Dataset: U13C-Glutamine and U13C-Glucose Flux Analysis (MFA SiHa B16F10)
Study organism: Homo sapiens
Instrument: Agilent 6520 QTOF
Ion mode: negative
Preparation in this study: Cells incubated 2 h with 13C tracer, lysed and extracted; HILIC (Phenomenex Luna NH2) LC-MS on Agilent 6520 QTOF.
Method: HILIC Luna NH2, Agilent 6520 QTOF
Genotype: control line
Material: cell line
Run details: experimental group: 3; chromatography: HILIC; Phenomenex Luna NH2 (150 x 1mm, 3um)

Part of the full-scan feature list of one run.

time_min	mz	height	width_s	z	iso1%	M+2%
1.76	331.267	4.2e3	83	-	-	-
1.93	325.022	3.9e3	19	-	-	-
1.95	232.925	1.5e4	21	-	-	-
2.00	286.912	4.0e3	20	1	24	45
2.21	186.973	6.5e3	31	-	-	-
2.31	473.218	1.0e4	29	-	-	-
2.33	205.159	6.4e3	27	1	20	-
2.33	389.319	4.5e3	26	-	-	-
2.40	336.326	3.5e3	13	-	-	-
2.41	445.186	1.6e4	28	1	29	-
2.41	59.015	1.1e4	42	-	-	-
2.43	449.346	4.6e3	33	1	33	-
2.46	477.374	4.2e3	21	1	36	-
2.48	701.584	4.1e3	14	1	53	34
2.50	223.033	1.7e4	8	-	-	-
2.50	551.343	5.0e3	10	-	-	-
2.50	297.047	4.6e3	11	1	25	24
2.51	239.059	2.1e4	11	1	21	13
2.51	165.041	1.8e4	11	-	-	-
2.51	599.231	6.8e3	19	1	46	-
2.51	641.572	6.4e3	12	1	61	26
2.51	93.035	4.1e3	11	-	-	-
2.51	677.547	3.8e3	18	1	52	65
2.53	405.155	2.1e4	12	1	30	14
2.53	313.078	1.6e4	11	1	30	21
2.53	331.267	7.4e3	9	1	26	-
2.53	441.132	6.3e3	16	1	33	49
2.53	292.891	5.9e3	5	-	-	-
2.53	232.924	5.4e3	6	-	-	-
2.53	149.008	4.5e3	11	-	-	-
2.53	224.029	3.6e3	11	-	-	-
2.55	211.079	7.9e3	11	-	-	-
2.55	285.098	6.9e3	14	-	-	-
2.55	530.303	3.5e3	16	1	45	41
2.56	996.010	1.3e4	25	1	22	6
2.56	966.997	9.4e3	26	1	23	-
2.56	966.000	7.6e3	28	-	-	-
2.56	233.154	5.1e3	10	1	27	-
2.56	235.180	4.0e3	12	-	-	-
2.58	271.100	9.7e3	16	1	22	11
2.58	264.160	4.7e3	11	-	-	-
2.60	391.288	8.7e3	35	1	28	-
2.60	526.316	4.2e3	16	1	31	-
2.61	552.333	7.2e3	16	1	39	-
2.61	506.325	3.7e3	15	1	38	-
2.63	580.361	3.1e4	15	1	33	-
2.63	568.364	6.4e3	15	-	-	-
2.63	508.339	5.1e3	16	1	41	-
2.63	602.344	4.5e3	15	1	40	-
2.65	554.345	7.4e4	14	1	31	-
2.65	582.375	5.8e4	15	1	35	-
2.65	556.331	1.9e4	16	1	39	21
2.65	480.309	8.5e3	15	1	24	-
2.65	409.237	6.0e3	18	-	-	-
2.65	437.266	4.9e3	17	1	28	-
2.65	540.344	4.5e3	16	-	-	-
2.65	435.252	4.1e3	16	1	34	-
2.65	590.314	4.1e3	16	-	-	-
2.65	566.360	3.9e3	14	-	-	-
2.66	584.363	1.5e4	16	1	30	9
2.66	134.047	5.9e3	16	1	14	-
2.66	569.361	5.4e3	18	-	-	-
2.68	356.102	4.2e3	15	-	-	-
2.73	388.155	2.1e4	15	1	26	7
2.90	283.030	4.2e3	87	-	-	-
2.91	865.502	3.5e3	17	1	60	-
2.96	733.548	4.0e3	16	-	-	-
2.96	217.033	3.5e3	88	-	-	-
2.98	421.226	3.1e4	15	1	25	8
3.05	791.486	7.7e3	18	1	46	-
3.06	215.033	8.7e3	89	-	-	-
3.06	759.561	4.4e3	14	-	-	-
3.08	465.304	1.9e4	18	1	33	-
3.08	817.501	4.6e3	17	-	-	-
3.11	293.179	7.3e3	15	1	18	-
3.13	793.500	1.3e4	19	1	50	-
3.13	743.485	8.8e3	19	-	-	-
3.15	819.517	5.4e4	19	1	49	-
3.16	462.299	1.0e4	17	1	32	-
3.16	769.502	8.1e3	36	1	55	-
3.18	436.283	1.5e4	18	1	27	-
3.18	464.313	9.4e3	20	-	-	-
3.18	717.470	6.4e3	22	1	46	-
3.18	500.277	4.2e3	18	1	38	-
3.18	744.490	4.1e3	19	-	-	-
3.20	821.531	2.9e4	20	1	47	-
3.20	795.516	1.3e4	23	1	49	-
3.20	339.199	5.7e3	16	1	26	-
3.23	478.293	2.1e4	17	1	30	-
3.23	480.308	2.0e4	18	1	32	9
3.23	265.147	1.7e4	15	-	-	-
3.25	745.502	9.0e4	21	1	44	-
3.26	771.517	4.7e4	20	1	47	-
3.26	797.532	2.5e4	20	1	49	-
3.26	452.278	1.0e4	19	1	26	-
3.28	325.183	1.2e4	16	1	22	-
3.30	759.519	1.2e4	23	1	59	-
3.30	823.543	7.2e3	25	1	49	-
3.30	734.493	3.5e3	22	-	-	-
3.31	311.168	1.1e4	15	1	21	-
3.40	297.152	3.7e3	16	-	-	-
3.43	223.095	4.4e3	14	-	-	-
3.45	773.534	3.1e5	21	1	46	14
3.48	799.547	2.5e4	23	-	-	-
3.48	719.486	2.2e4	33	1	42	-
3.50	722.502	6.1e3	41	1	49	-
3.51	209.084	1.5e4	16	1	13	-
3.51	764.532	4.8e3	22	1	77	-
3.53	800.550	1.3e4	26	-	-	-
3.53	725.506	5.6e3	22	1	44	-
3.55	761.569	1.5e4	27	-	-	-
3.55	763.553	8.5e3	36	-	-	-
3.58	762.528	1.5e4	65	-	-	-
3.58	327.233	1.0e4	21	-	-	-
3.58	693.470	5.0e3	22	-	-	-
3.58	513.319	3.9e3	20	-	-	-
3.60	221.052	3.7e4	109	-	-	-
3.61	207.137	4.0e3	15	1	16	-
3.63	788.545	1.1e4	28	1	43	-
3.63	733.505	4.2e3	39	-	-	-
3.65	787.549	5.6e3	23	-	-	-
3.65	305.247	4.2e3	19	1	24	-
3.66	328.234	3.8e3	19	-	-	-
3.68	223.050	1.3e4	106	-	-	-
3.68	303.232	8.1e3	19	1	28	-
3.68	329.248	5.4e3	21	-	-	-
3.68	369.120	4.5e3	51	-	-	-
3.68	288.052	3.5e3	74	-	-	-
3.70	283.264	9.4e4	21	1	19	3
3.70	373.125	7.7e4	66	-	-	-
3.70	367.104	1.2e4	67	-	-	-
3.70	377.147	4.5e3	29	-	-	-
3.70	113.024	3.5e3	78	-	-	-
3.71	469.346	9.5e3	20	1	21	8
3.73	281.248	6.0e4	20	1	19	-
3.73	467.329	6.9e3	23	1	27	-
3.76	269.247	4.9e3	20	-	-	-
3.76	686.475	3.9e3	33	-	-	-
3.78	372.127	2.3e4	67	-	-	-
3.78	754.540	8.2e3	24	-	-	-
3.78	734.529	6.9e3	28	-	-	-
3.80	187.007	1.5e4	16	-	-	-
3.80	279.232	6.2e3	20	1	23	-
3.83	255.232	1.1e5	22	-	-	-
3.83	747.517	9.8e4	43	1	44	16
3.83	721.500	8.5e3	68	-	-	-
3.83	441.315	7.7e3	21	1	22	-
3.83	559.208	7.5e3	68	-	-	-
3.85	753.537	2.1e4	23	-	-	-
3.85	750.528	1.8e4	26	1	41	24
3.85	777.549	1.0e4	40	-	-	-
3.85	755.542	4.0e3	26	-	-	-
3.85	735.529	4.0e3	36	-	-	-
3.86	727.520	5.2e3	25	1	40	-
3.88	256.236	1.9e4	23	1	16	-
3.88	253.217	1.3e4	22	-	-	-
3.88	283.161	5.7e3	24	-	-	-
3.90	776.549	2.7e4	32	-	-	-
3.90	374.135	1.0e4	65	-	-	-
3.90	212.088	3.8e3	40	-	-	-
3.91	181.071	1.7e4	71	-	-	-
3.91	736.508	9.4e3	52	1	53	-
3.91	698.556	7.2e3	28	1	51	-
3.91	779.554	6.5e3	28	-	-	-
3.91	241.217	5.6e3	22	1	17	-
3.93	803.564	4.0e3	41	-	-	-
3.96	511.301	4.3e3	26	1	42	-
3.96	285.103	3.6e3	9	-	-	-
3.98	130.087	4.7e5	48	1	7	-
3.98	316.170	2.5e5	43	1	8	-
3.98	310.149	2.9e4	43	1	16	-
3.98	375.139	1.8e4	57	-	-	-
3.98	801.562	1.5e4	32	1	56	-
4.00	315.166	1.5e4	43	-	-	-
4.01	227.201	1.4e4	24	1	18	-
4.01	763.542	5.9e3	5	-	-	-
4.06	74.024	9.1e3	65	-	-	-
4.06	761.540	5.9e3	20	-	-	-
4.06	881.517	5.3e3	23	1	56	-
4.08	118.041	2.8e4	80	-	-	-
4.08	509.287	2.0e4	26	1	29	-
4.08	763.521	6.1e3	25	-	-	-
4.08	318.174	5.3e3	45	-	-	-
4.08	855.503	4.6e3	23	1	52	-
4.10	377.145	6.1e3	43	-	-	-
4.10	342.158	4.5e3	71	-	-	-
4.11	61.021	2.1e4	72	-	-	-
4.11	132.092	3.9e3	42	-	-	-
4.13	379.145	1.5e5	54	1	2	-
4.13	565.228	1.6e4	54	-	-	-
4.13	289.051	1.1e4	86	-	-	-
4.15	149.054	1.1e4	64	-	-	-
4.15	269.211	4.8e3	27	-	-	-
4.15	100.031	3.8e3	78	-	-	-
4.16	564.228	6.7e3	51	-	-	-
4.18	92.035	4.8e4	61	-	-	-
4.18	883.534	4.0e4	23	1	60	-
4.18	857.518	1.9e4	21	1	54	-
4.18	157.036	4.4e3	37	-	-	-
4.20	378.146	5.2e4	54	-	-	-
4.20	167.065	1.7e4	52	-	-	-
4.20	381.152	5.1e3	49	-	-	-
4.20	483.273	4.5e3	26	-	-	-
4.20	154.062	4.1e3	57	-	-	-
4.21	185.076	1.5e5	48	-	-	-
4.21	912.565	3.7e3	30	-	-	-
4.23	123.048	2.5e4	55	-	-	-
4.23	179.055	1.8e4	73	-	-	-
4.23	105.038	9.8e3	62	-	-	-
4.23	89.039	9.0e3	80	-	-	-
4.23	869.551	4.5e3	24	1	60	83
4.23	909.553	4.1e3	27	-	-	-
4.23	895.572	4.1e3	27	-	-	-
4.25	833.519	1.0e4	23	1	58	-
4.25	184.072	8.9e3	49	-	-	-
4.25	136.051	6.0e3	51	-	-	-
4.25	810.512	3.8e3	23	1	45	-
4.26	859.533	1.3e4	25	1	73	-
4.26	720.496	1.2e4	30	-	-	-
4.28	836.531	1.1e4	31	1	46	-
4.28	736.543	5.3e3	20	1	46	-
4.30	886.551	3.7e4	31	-	-	-
4.31	807.505	3.6e3	23	1	75	-
4.33	301.151	1.0e4	41	-	-	-
4.35	302.155	1.7e5	39	1	7	2
4.35	888.567	1.1e4	73	-	-	-
4.38	885.549	6.2e4	28	-	-	-
4.38	911.567	4.1e3	28	-	-	-
4.38	199.170	3.9e3	27	-	-	-
4.38	700.569	3.7e3	38	1	50	33
4.40	296.134	1.9e4	44	-	-	-
4.40	88.041	1.5e4	85	-	-	-
4.41	269.146	7.7e3	34	-	-	-
4.41	484.231	3.6e3	10	-	-	-
4.48	862.557	1.2e4	46	-	-	-
4.48	778.556	4.1e3	80	-	-	-
4.50	864.564	1.1e4	82	1	46	-
4.53	838.543	6.9e3	43	-	-	-
4.53	269.140	6.4e3	10	-	-	-
4.55	861.555	2.0e4	43	-	-	-
4.56	835.535	8.2e3	45	-	-	-
4.66	310.138	4.3e3	14	-	-	-
4.66	470.227	4.2e3	47	-	-	-
4.68	116.072	4.9e5	58	1	7	-
4.68	271.102	1.1e4	50	-	-	-
4.68	328.144	5.1e3	59	1	27	-
4.70	405.154	1.5e4	83	-	-	-
4.71	255.132	1.0e4	41	1	16	-
4.78	790.557	1.3e4	51	-	-	-
4.78	465.173	5.1e3	54	1	39	-
4.81	599.231	4.0e3	75	-	-	-
4.83	847.613	6.7e3	30	1	58	-
4.83	791.560	6.3e3	52	-	-	-
4.83	406.156	4.8e3	73	1	43	-
4.83	792.548	4.7e3	43	-	-	-
4.83	873.624	4.1e3	26	1	45	-
4.85	738.515	5.0e3	71	-	-	-
4.86	171.138	6.3e3	33	-	-	-
4.86	303.144	4.9e3	13	-	-	-
4.95	746.512	9.7e3	73	-	-	-
4.95	351.152	4.6e3	30	1	37	-
4.95	211.078	4.5e3	135	-	-	-
4.96	350.154	3.1e4	27	-	-	-
4.98	157.123	2.8e4	36	1	11	-
5.00	887.564	1.5e4	78	-	-	-
5.00	816.574	9.4e3	51	-	-	-
5.00	765.529	5.0e3	53	-	-	-
5.01	714.507	9.9e3	47	-	-	-
5.01	344.134	5.7e3	35	-	-	-
5.01	317.128	4.8e3	14	1	26	-
5.01	303.138	4.1e3	7	-	-	-
5.03	688.491	3.9e3	48	1	48	-
5.06	164.071	2.7e5	37	1	11	1
5.08	715.510	4.6e3	45	1	42	19
5.10	147.045	1.6e4	36	-	-	-
5.10	817.578	4.7e3	50	-	-	-
5.11	764.526	9.7e3	55	-	-	-
5.11	334.126	9.4e3	37	-	-	-
5.16	333.092	1.8e4	41	-	-	-
5.16	193.053	4.8e3	60	-	-	-
5.18	389.161	6.6e3	19	-	-	-
5.21	192.048	1.9e4	36	-	-	-
5.21	772.527	5.7e3	38	-	-	-
5.21	519.177	5.2e3	35	1	26	-
5.23	484.219	6.4e3	72	-	-	-
5.26	863.565	1.5e4	55	-	-	-
5.26	493.195	7.4e3	27	1	26	-
5.26	283.114	7.0e3	58	-	-	-
5.26	289.098	6.5e3	40	-	-	-
5.28	129.056	7.9e3	44	-	-	-
5.30	203.082	8.0e4	33	1	15	2
5.30	889.573	5.3e3	108	1	56	-
5.30	866.577	5.0e3	61	-	-	-
5.31	356.135	4.0e3	31	-	-	-
5.33	323.106	6.5e3	48	-	-	-
5.35	498.288	4.8e3	36	1	34	-
5.40	307.112	1.1e5	55	1	18	7
5.40	229.133	8.7e3	54	1	21	-
5.41	615.230	8.3e3	35	1	36	18
5.43	148.043	4.8e4	48	-	-	-
5.43	345.089	4.4e3	69	-	-	-
5.45	343.089	9.9e3	67	-	-	-
5.45	316.135	4.6e3	6	-	-	-
5.55	722.512	1.2e4	59	-	-	-
5.60	143.107	3.8e3	50	-	-	-
5.63	370.107	1.7e4	43	-	-	-
5.65	842.590	3.8e3	75	1	50	-
5.66	740.522	4.2e3	88	-	-	-
5.70	114.056	5.6e3	45	-	-	-
5.70	723.515	5.0e3	61	-	-	-
5.71	371.110	3.7e3	43	-	-	-
5.78	804.575	4.7e3	51	1	48	-
5.83	748.527	1.7e4	68	1	46	-
5.85	130.082	8.9e3	11	-	-	-
5.86	61.989	6.0e3	44	-	-	-
6.06	774.543	4.6e3	66	-	-	-
6.15	750.539	4.4e3	74	1	44	-
6.15	698.511	3.6e3	54	-	-	-
6.18	248.972	7.6e3	448	-	-	-
6.18	764.558	3.6e3	9	1	46	-
6.23	762.562	3.6e3	73	-	-	-
6.30	599.316	6.4e3	42	1	61	19
6.38	597.304	5.3e3	37	-	-	-
6.40	389.125	9.2e3	47	-	-	-
6.43	316.118	6.3e3	93	-	-	-
6.43	391.123	3.5e3	40	-	-	-
6.45	441.132	4.3e3	45	-	-	-
6.45	247.042	3.7e3	50	-	-	-
6.50	764.577	7.3e3	56	-	-	-
6.50	766.556	4.6e3	68	-	-	-
6.55	792.571	3.5e3	61	-	-	-
6.56	353.148	6.5e3	117	-	-	-
6.60	765.580	3.7e3	52	-	-	-
6.63	242.079	4.6e3	98	-	-	-
6.65	371.059	1.4e4	22	1	25	9
6.70	130.053	5.9e3	75	-	-	-
6.76	154.947	1.5e4	150	-	-	-
6.80	572.480	1.3e4	42	1	37	-
6.80	136.936	3.8e3	136	-	-	-
6.86	574.480	6.0e3	39	1	35	-
6.91	536.504	8.9e3	41	1	38	-
6.93	821.581	6.4e3	57	-	-	-
6.95	172.957	2.3e4	152	-	-	-
7.01	465.173	4.3e3	68	-	-	-
7.01	597.528	4.2e3	35	1	34	-
7.05	207.069	1.6e4	234	-	-	-
7.06	818.591	2.8e4	64	1	53	45
7.06	596.525	8.9e3	38	-	-	-
7.10	211.078	3.9e3	79	-	-	-
7.10	599.231	3.6e3	77	-	-	-
7.13	808.515	5.0e3	32	1	54	-
7.16	405.155	1.3e4	79	1	38	-
7.16	242.175	1.2e4	22	-	-	-
7.18	160.043	5.7e3	18	1	16	-
7.20	834.528	8.0e3	28	1	59	-
7.23	192.066	3.2e4	22	-	-	-
7.23	716.522	1.0e4	53	-	-	-
7.25	285.099	6.7e3	114	-	-	-
7.25	193.063	5.3e3	17	1	16	-
7.31	717.526	4.8e3	53	-	-	-
7.33	766.543	4.1e3	54	-	-	-
7.36	202.048	5.4e3	45	-	-	-
7.38	810.528	5.3e3	41	1	53	-
7.40	618.429	5.1e3	22	1	43	-
7.40	172.097	4.5e3	24	-	-	-
7.43	176.040	1.1e4	37	-	-	-
7.43	383.121	3.5e3	38	-	-	-
7.45	193.059	3.6e3	7	-	-	-
7.46	844.606	5.8e3	82	-	-	-
7.48	616.429	4.3e3	24	1	44	-
7.55	743.541	6.5e3	63	1	43	22
7.58	732.482	3.7e3	31	1	48	-
7.61	742.538	1.2e4	66	-	-	-
7.63	836.543	5.1e3	45	-	-	-
7.66	181.069	2.0e4	50	-	-	-
7.75	180.066	1.8e5	52	-	-	-
7.75	163.039	5.2e3	51	-	-	-
7.76	146.027	7.2e3	36	-	-	-
7.76	190.053	6.9e3	26	1	10	-
7.78	327.062	5.8e3	35	-	-	-
7.81	786.527	1.3e4	33	1	48	-
7.85	760.512	2.9e4	33	1	46	14
7.90	178.050	1.9e4	33	1	14	-
7.96	812.543	6.5e3	48	1	51	-
7.96	166.017	5.8e3	27	-	-	-
7.98	124.007	3.2e5	39	1	4	5
8.00	499.049	1.4e4	25	1	15	23
8.00	749.079	3.5e3	21	1	21	-
8.01	271.003	1.7e4	43	1	9	11
8.03	249.021	1.8e4	31	-	-	-
8.05	286.977	6.3e3	43	-	-	-
8.06	521.032	5.4e3	30	-	-	-
8.25	265.146	3.7e3	136	-	-	-
8.35	800.543	7.9e3	55	-	-	-
8.38	576.495	6.4e3	41	1	39	-
8.41	574.495	1.4e4	44	-	-	-
8.46	774.528	1.4e4	56	-	-	-
8.48	575.498	5.7e3	41	-	-	-
8.55	775.532	7.1e3	55	-	-	-
8.55	801.547	3.7e3	52	-	-	-
